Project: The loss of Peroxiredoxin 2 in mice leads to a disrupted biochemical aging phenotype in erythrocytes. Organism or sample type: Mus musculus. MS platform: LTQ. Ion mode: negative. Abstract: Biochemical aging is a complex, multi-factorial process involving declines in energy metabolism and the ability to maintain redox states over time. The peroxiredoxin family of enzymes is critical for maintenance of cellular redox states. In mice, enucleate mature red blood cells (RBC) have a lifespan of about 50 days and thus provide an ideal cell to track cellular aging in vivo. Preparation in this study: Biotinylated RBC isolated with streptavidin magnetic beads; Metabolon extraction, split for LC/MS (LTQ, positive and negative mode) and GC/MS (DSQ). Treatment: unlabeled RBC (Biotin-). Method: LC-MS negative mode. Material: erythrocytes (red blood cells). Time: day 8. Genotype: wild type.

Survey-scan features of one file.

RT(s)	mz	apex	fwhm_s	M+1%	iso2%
365	396.6	1.5e4	3	-	-
365	762.6	1.4e4	12	-	-
365	325.3	1.4e4	3	-	-
365	404.4	2.4e4	39	-	-
365	760.6	2.3e4	39	-	-
366	875.6	2.7e4	38	-	-
366	844.1	1.9e4	14	77	-
366	396.9	1.5e4	5	38	-
366	124.1	5.8e4	40	-	-
366	717.5	2.4e4	38	-	-
367	173.0	7.8e4	33	-	-
367	884.0	2.6e4	7	-	-
367	281.3	2.5e4	35	-	-
367	106.0	2.2e4	9	-	-
368	873.5	5.1e4	39	83	-
368	185.2	3.5e4	62	-	-
368	790.5	2.3e4	25	-	-
369	648.6	3.0e4	38	57	-
371	465.3	1.5e5	2	32	11
371	164.1	2.8e4	51	-	-
371	782.3	4.3e4	4	50	13
371	526.3	2.3e4	3	-	-
371	526.9	2.1e4	3	52	25
372	165.1	6.5e4	50	-	-
372	861.4	2.0e4	6	52	-
372	106.3	3.5e4	3	-	-
372	179.1	1.6e4	52	-	-
373	764.4	4.5e4	6	42	-
373	833.6	4.4e4	14	-	-
374	186.1	4.7e4	48	-	-
374	151.1	1.7e4	60	-	-
374	831.6	6.8e4	39	-	-
375	832.5	8.3e4	9	-	-
375	857.6	2.2e4	4	52	-
375	834.5	2.1e4	6	-	-
375	409.4	1.3e5	3	32	7
376	854.3	1.0e5	3	48	17
376	759.5	3.9e4	39	-	-
376	554.5	1.5e4	3	48	17
377	242.6	1.4e4	4	-	-
378	145.0	1.6e5	8	9	-
378	159.1	4.3e4	4	-	-
378	228.9	3.2e4	6	-	-
381	135.1	1.8e4	49	-	-
381	137.1	1.4e4	51	-	-
381	213.2	1.2e6	5	13	2
381	254.4	2.6e5	8	-	-
381	253.4	8.1e4	8	-	-
381	122.4	3.7e4	5	-	-
381	163.2	2.2e4	55	-	-
381	252.5	2.2e4	5	-	-
381	161.1	1.8e4	45	-	-
381	199.2	1.7e4	8	-	-
381	258.9	1.5e4	6	29	-
382	103.2	1.6e4	58	-	-
382	166.1	2.4e4	51	-	-
383	190.3	3.9e4	6	-	-
384	243.2	1.9e4	12	-	-
387	158.3	2.8e4	4	-	-
406	122.4	1.5e4	4	-	-
